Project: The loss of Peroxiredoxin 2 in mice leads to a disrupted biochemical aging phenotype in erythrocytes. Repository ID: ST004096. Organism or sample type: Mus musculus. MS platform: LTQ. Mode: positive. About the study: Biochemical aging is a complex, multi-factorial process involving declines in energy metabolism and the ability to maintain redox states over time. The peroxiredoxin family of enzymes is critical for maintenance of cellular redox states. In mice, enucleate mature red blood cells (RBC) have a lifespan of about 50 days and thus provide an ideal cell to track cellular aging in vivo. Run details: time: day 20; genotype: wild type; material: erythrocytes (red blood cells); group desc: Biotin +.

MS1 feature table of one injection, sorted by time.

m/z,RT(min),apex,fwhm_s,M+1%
600.4,5.27,1.0e4,4,-
829.6,5.28,5.6e4,3,-
336.4,5.28,4.7e4,6,-
748.6,5.28,4.0e4,2,-
749.6,5.28,3.8e4,1,-
296.1,5.28,3.7e4,5,-
728.9,5.28,3.2e4,2,-
903.8,5.28,2.8e4,3,63
409.3,5.28,2.7e4,3,-
491.5,5.28,1.9e4,2,-
137.1,5.28,1.6e4,5,-
572.5,5.28,1.5e4,3,-
663.2,5.28,1.4e4,5,-
657.4,5.28,1.1e4,3,-
424.2,5.29,4.5e4,4,-
851.4,5.29,4.2e4,5,-
866.6,5.29,4.2e4,3,-
289.3,5.29,4.2e4,7,-
700.2,5.29,3.6e4,8,-
746.4,5.29,3.4e4,4,-
701.5,5.29,3.4e4,4,-
809.6,5.29,3.1e4,6,-
745.5,5.29,2.8e4,4,-
188.2,5.29,2.6e4,3,-
609.9,5.29,1.9e4,3,-
735.4,5.29,1.9e4,11,-
104.2,5.29,1.8e4,19,-
574.0,5.29,1.8e4,5,-
573.2,5.29,1.5e4,5,-
271.2,5.29,4.1e4,14,-
826.8,5.29,2.3e4,3,-
711.1,5.29,2.2e4,5,-
683.4,5.29,2.0e4,5,-
189.2,5.29,1.6e4,9,-
678.5,5.29,1.4e4,4,-
534.3,5.29,1.3e4,2,-
514.1,5.29,1.3e4,7,-
541.5,5.29,1.2e4,3,-
720.0,5.30,4.4e4,2,-
874.9,5.30,3.8e4,4,-
386.3,5.30,3.4e4,2,-
339.2,5.30,3.4e4,2,-
795.4,5.30,3.2e4,2,52
548.2,5.30,2.9e4,2,-
546.8,5.30,2.4e4,4,-
605.4,5.30,2.0e4,2,-
731.0,5.30,1.8e4,2,-
618.2,5.30,1.6e4,3,-
238.2,5.30,1.5e4,6,-
192.1,5.30,1.5e4,4,-
604.3,5.30,1.5e4,3,-
257.2,5.31,4.5e4,2,-
311.3,5.31,3.6e4,3,-
874.2,5.31,3.5e4,3,-
724.4,5.31,3.2e4,4,-
712.5,5.31,2.6e4,3,-
698.6,5.31,2.5e4,2,-
586.3,5.31,2.4e4,18,-
699.5,5.31,2.4e4,2,-
212.2,5.31,2.4e4,4,-
717.3,5.31,2.2e4,4,-
623.4,5.31,2.2e4,4,-
743.1,5.31,2.2e4,1,-
867.8,5.31,1.5e4,10,-
132.2,5.31,1.4e4,12,-
669.8,5.31,1.4e4,3,-
645.3,5.31,1.2e4,2,-
686.2,5.31,1.1e4,3,-
415.3,5.31,5.1e4,2,-
828.6,5.31,4.2e4,5,-
701.2,5.31,2.8e4,4,-
881.2,5.31,2.5e4,2,-
732.6,5.31,2.2e4,9,-
577.5,5.31,2.0e4,9,-
291.2,5.32,4.7e4,5,-
285.3,5.32,3.5e4,12,-
839.4,5.32,3.5e4,2,-
306.2,5.32,3.1e4,3,-
256.2,5.32,3.1e4,14,-
887.0,5.32,2.9e4,3,69
788.6,5.32,2.6e4,3,-
770.6,5.32,2.4e4,3,56
739.3,5.32,2.3e4,5,-
630.3,5.32,2.2e4,4,-
742.1,5.32,2.2e4,4,-
842.5,5.32,1.6e4,3,-
535.4,5.32,1.4e4,6,-
661.3,5.32,1.2e4,6,-
810.4,5.33,5.2e4,9,-
727.4,5.33,3.5e4,4,-
728.1,5.33,3.2e4,4,-
825.2,5.33,3.1e4,6,-
739.8,5.33,2.8e4,4,-
465.1,5.33,2.7e4,7,-
700.5,5.33,2.6e4,5,-
827.2,5.33,2.5e4,3,-
294.2,5.33,2.3e4,9,-
342.2,5.33,2.3e4,20,-
886.5,5.33,1.9e4,5,-
277.3,5.33,1.9e4,7,-
233.4,5.33,1.8e4,3,-
802.6,5.33,1.8e4,10,-
548.5,5.33,1.8e4,4,-
561.6,5.33,1.6e4,7,-
640.6,5.33,1.6e4,3,-
589.3,5.33,1.5e4,3,-
631.3,5.33,1.5e4,4,-
518.3,5.33,1.3e4,5,-
652.7,5.33,1.2e4,4,-
737.6,5.33,9.6e3,5,-
244.1,5.33,5.6e4,6,-
750.3,5.33,5.0e4,10,67
510.3,5.33,3.0e4,5,-
372.2,5.33,2.8e4,14,-
800.8,5.33,2.5e4,4,-
796.8,5.33,2.4e4,4,-
533.3,5.33,2.1e4,7,-
820.0,5.33,1.7e4,3,-
568.4,5.33,1.6e4,7,-
634.4,5.33,1.5e4,2,-
644.3,5.33,1.5e4,4,-
679.6,5.33,1.3e4,3,-
666.4,5.33,1.3e4,5,-
575.6,5.33,1.1e4,3,-
293.2,5.34,3.0e4,5,-
791.5,5.34,2.8e4,11,-
734.2,5.34,2.1e4,4,-
876.5,5.34,2.0e4,9,-
511.3,5.34,1.9e4,7,-
228.1,5.34,1.8e4,5,-
841.3,5.34,1.7e4,10,-
679.0,5.34,1.5e4,2,-
549.1,5.34,1.3e4,4,-
221.3,5.34,1.1e4,7,-
302.2,5.35,5.6e4,7,-
400.2,5.35,4.1e4,4,-
758.4,5.35,4.1e4,4,55
521.6,5.35,4.0e4,5,-
124.2,5.35,3.7e4,11,-
807.4,5.35,3.6e4,7,-
446.3,5.35,3.3e4,10,-
505.3,5.35,3.3e4,3,-
519.5,5.35,2.3e4,10,-
826.3,5.35,2.1e4,5,-
848.0,5.35,2.1e4,4,-
685.1,5.35,1.7e4,8,-
591.2,5.35,1.4e4,2,-
639.3,5.35,1.1e4,3,-
223.1,5.35,4.2e4,15,-
295.2,5.35,4.0e4,9,-
807.6,5.35,3.7e4,3,-
787.9,5.35,2.4e4,2,-
500.2,5.35,2.4e4,4,-
485.3,5.35,2.3e4,11,-
282.2,5.35,2.2e4,6,-
462.2,5.35,1.8e4,4,-
878.7,5.35,1.7e4,6,-
863.0,5.35,1.1e4,3,-
166.1,5.36,5.6e4,24,-
343.5,5.36,4.6e4,2,-
456.1,5.36,4.3e4,4,-
432.4,5.36,4.2e4,9,-
241.2,5.36,3.6e4,9,-
349.2,5.36,3.6e4,4,-
358.2,5.36,3.3e4,12,-
646.0,5.36,3.0e4,2,-
462.5,5.36,2.6e4,2,-
732.2,5.36,2.3e4,2,-
513.2,5.36,1.9e4,9,-
146.3,5.36,1.2e4,5,-
388.3,5.37,2.9e4,12,-
498.3,5.37,2.5e4,16,-
840.1,5.37,2.0e4,4,-
713.1,5.37,1.3e4,3,-
694.4,5.37,1.1e4,3,-
563.7,5.37,9.5e3,4,-
674.8,5.37,7.8e3,2,-
522.2,5.37,3.9e4,3,-
259.2,5.37,3.2e4,8,-
312.3,5.37,3.2e4,17,-
872.3,5.37,3.2e4,6,-
287.2,5.37,2.9e4,12,-
406.3,5.37,2.7e4,13,-
236.2,5.37,2.2e4,7,-
781.2,5.37,1.8e4,2,-
266.2,5.37,1.4e4,10,-
847.3,5.37,1.2e4,6,-
757.4,5.38,5.4e4,7,-
309.3,5.38,4.1e4,2,-
315.2,5.38,3.3e4,13,-
672.8,5.38,3.1e4,6,-
476.1,5.38,2.6e4,3,-
820.5,5.38,2.4e4,5,65
521.2,5.38,2.3e4,4,-
734.6,5.38,2.3e4,11,-
190.2,5.38,1.9e4,8,-
233.2,5.38,1.8e4,6,-
620.3,5.38,1.7e4,3,-
814.5,5.39,4.4e4,9,60
717.6,5.39,2.6e4,3,-
789.6,5.39,2.5e4,3,-
495.4,5.39,2.1e4,9,-
797.5,5.39,2.1e4,9,-
254.2,5.39,2.1e4,12,-
665.5,5.39,1.9e4,2,-
392.1,5.40,5.5e4,16,-
431.4,5.40,4.8e4,8,-
264.1,5.40,4.7e4,2,-
299.2,5.40,4.6e4,17,-
815.0,5.40,3.7e4,4,-
843.8,5.40,3.4e4,2,-
846.7,5.40,2.1e4,2,-
448.2,5.40,2.0e4,12,-
810.8,5.40,4.4e4,2,-
440.2,5.40,3.9e4,21,-
347.4,5.40,3.7e4,4,-
214.2,5.40,3.0e4,4,-
352.2,5.40,2.8e4,3,-
790.5,5.41,5.0e4,9,-
489.2,5.41,4.4e4,8,-
286.1,5.41,3.0e4,2,-
490.2,5.41,3.0e4,7,-
808.5,5.41,2.9e4,4,-
452.3,5.41,2.4e4,15,-
843.3,5.41,2.2e4,6,-
840.6,5.41,2.0e4,11,-
701.5,5.41,1.8e4,4,-
799.8,5.41,1.6e4,2,-
617.9,5.41,1.4e4,4,-
472.3,5.42,5.6e4,2,-
742.5,5.42,4.5e4,8,61
449.4,5.42,4.4e4,4,-
520.3,5.42,3.6e4,6,-
313.4,5.42,3.3e4,4,-
268.2,5.42,3.2e4,7,-
403.3,5.42,2.7e4,17,-
747.3,5.42,2.3e4,3,-
160.3,5.42,2.2e4,5,-
873.4,5.42,2.0e4,3,-
846.2,5.42,2.0e4,4,-
659.4,5.42,1.7e4,4,-
488.4,5.42,4.9e4,5,-
255.2,5.42,3.7e4,8,-
284.2,5.42,3.2e4,5,-
461.4,5.42,2.2e4,17,-
860.3,5.42,1.6e4,5,-
696.4,5.42,1.5e4,10,-
316.1,5.43,4.5e4,4,-
234.1,5.43,4.3e4,24,-
374.2,5.43,2.5e4,9,-
738.0,5.43,2.0e4,7,-
506.2,5.43,1.9e4,7,-
644.2,5.43,1.5e4,7,-
592.5,5.43,1.4e4,5,-
118.3,5.43,1.3e4,5,-
538.4,5.43,1.3e4,7,-
697.9,5.43,1.0e4,3,-
776.4,5.43,5.4e4,2,-
651.3,5.43,2.8e4,7,-
851.9,5.43,2.8e4,2,-
432.3,5.43,2.8e4,10,-
740.5,5.43,2.6e4,8,-
762.6,5.43,2.4e4,2,-
475.4,5.43,2.4e4,6,-
443.4,5.43,2.3e4,4,-
889.7,5.43,2.2e4,6,-
512.3,5.43,2.1e4,4,-
621.5,5.43,1.9e4,4,-
788.5,5.43,1.8e4,4,-
422.1,5.44,5.5e4,2,-
703.4,5.44,5.2e4,5,-
397.2,5.44,4.9e4,22,-
774.6,5.44,4.8e4,7,70
469.2,5.44,4.7e4,5,-
521.4,5.44,2.7e4,3,-
460.2,5.44,2.6e4,4,-
797.5,5.44,2.1e4,8,-
481.0,5.44,2.0e4,4,-
510.3,5.44,1.9e4,6,-
568.2,5.44,1.9e4,5,-
901.8,5.44,1.8e4,4,-
898.5,5.44,1.8e4,3,-
760.5,5.44,1.8e4,3,-
871.4,5.44,1.6e4,2,-
880.5,5.44,1.6e4,3,-
487.4,5.44,1.5e4,4,-
861.6,5.44,1.5e4,3,-
942.5,5.44,1.3e4,3,-
427.2,5.45,4.4e4,4,-
854.5,5.45,3.9e4,2,59
542.3,5.45,3.3e4,4,-
650.2,5.45,3.2e4,6,-
462.3,5.45,2.5e4,9,-
537.5,5.45,2.5e4,9,-
554.2,5.45,2.5e4,1,-
228.2,5.45,2.5e4,4,-
886.6,5.45,2.4e4,9,-
491.3,5.45,2.3e4,9,-
438.3,5.45,2.2e4,3,-
765.6,5.45,2.2e4,3,-
532.2,5.45,2.1e4,3,-
569.3,5.45,1.6e4,9,-
549.5,5.45,1.6e4,6,-
710.6,5.45,1.5e4,9,-
877.6,5.45,1.5e4,6,-
702.1,5.45,1.4e4,2,-
803.5,5.45,1.3e4,4,-
494.1,5.45,1.3e4,4,-
667.2,5.45,1.2e4,2,-
317.4,5.46,5.4e4,4,-
811.4,5.46,5.1e4,10,-
779.5,5.46,3.8e4,12,-
836.5,5.46,3.5e4,7,73
639.5,5.46,3.2e4,3,-
727.5,5.46,3.1e4,3,-
826.4,5.46,2.6e4,7,-
178.2,5.46,2.0e4,21,-
787.5,5.46,1.9e4,3,-
158.2,5.46,1.7e4,17,-
517.4,5.46,1.5e4,9,-
632.5,5.46,1.4e4,5,-
631.2,5.46,1.4e4,4,-
408.4,5.46,4.0e4,8,-
551.5,5.46,4.0e4,3,-
800.8,5.46,3.8e4,8,60
421.2,5.46,2.9e4,7,-
552.4,5.46,2.8e4,3,-
724.5,5.46,2.7e4,3,-
683.5,5.46,2.6e4,4,-
528.3,5.46,2.4e4,13,-
511.3,5.46,2.2e4,3,-
350.3,5.46,2.2e4,8,-
236.1,5.46,1.9e4,10,-
646.8,5.46,1.6e4,4,-
616.2,5.46,1.6e4,8,-
697.3,5.46,1.2e4,3,-
283.2,5.47,4.9e4,8,-
595.4,5.47,4.3e4,3,54
402.3,5.47,3.2e4,13,-
159.2,5.47,2.7e4,22,-
467.3,5.47,2.2e4,15,-
713.0,5.47,2.2e4,4,-
176.1,5.47,1.2e4,2,-
743.0,5.48,3.5e4,3,-
717.7,5.48,3.4e4,2,-
341.4,5.48,2.9e4,10,-
718.4,5.48,2.8e4,6,-
781.6,5.48,2.5e4,7,-
771.4,5.48,2.2e4,7,-
628.0,5.48,4.4e4,3,-
630.5,5.48,3.9e4,2,-
578.3,5.48,3.7e4,5,37
364.1,5.48,3.3e4,5,-
623.3,5.48,3.1e4,7,-
483.3,5.48,3.1e4,4,-
224.2,5.48,2.9e4,9,-
740.4,5.48,2.8e4,2,-
298.2,5.48,2.6e4,11,-
991.9,5.48,2.4e4,3,-
192.1,5.48,1.9e4,11,-
761.3,5.48,1.8e4,10,-
481.5,5.48,1.6e4,3,-
515.5,5.48,1.2e4,5,-
410.4,5.49,5.0e4,11,-
484.3,5.49,4.0e4,11,-
409.4,5.49,3.8e4,6,-
809.7,5.49,3.1e4,7,-
780.5,5.49,2.8e4,2,-
741.4,5.49,2.5e4,5,-
837.3,5.49,2.2e4,8,-
436.7,5.49,2.1e4,5,-
327.2,5.49,2.0e4,3,-
505.3,5.49,2.0e4,5,-
347.2,5.49,1.8e4,7,-
583.5,5.49,1.5e4,3,-
691.1,5.49,1.3e4,3,-
321.2,5.49,4.0e4,7,-
455.1,5.49,3.4e4,17,-
777.6,5.49,2.6e4,6,-
457.4,5.49,2.2e4,7,-
504.3,5.49,2.1e4,8,-
191.2,5.49,1.4e4,4,-
132.3,5.49,1.1e4,3,-
622.3,5.50,4.9e4,7,-
450.1,5.50,4.4e4,5,-
303.2,5.50,2.6e4,7,-
878.2,5.50,2.5e4,3,-
242.3,5.50,2.4e4,3,-
709.4,5.50,2.2e4,6,-
862.9,5.50,2.1e4,4,77
574.3,5.50,1.9e4,4,-
317.2,5.50,1.7e4,5,-
652.5,5.50,1.6e4,8,-
879.9,5.50,1.5e4,5,-
531.4,5.50,1.4e4,2,-
536.5,5.50,1.2e4,2,-
840.8,5.50,1.0e4,2,-
219.3,5.50,1.0e4,7,-
404.2,5.51,3.1e4,5,-
405.3,5.51,2.6e4,12,-
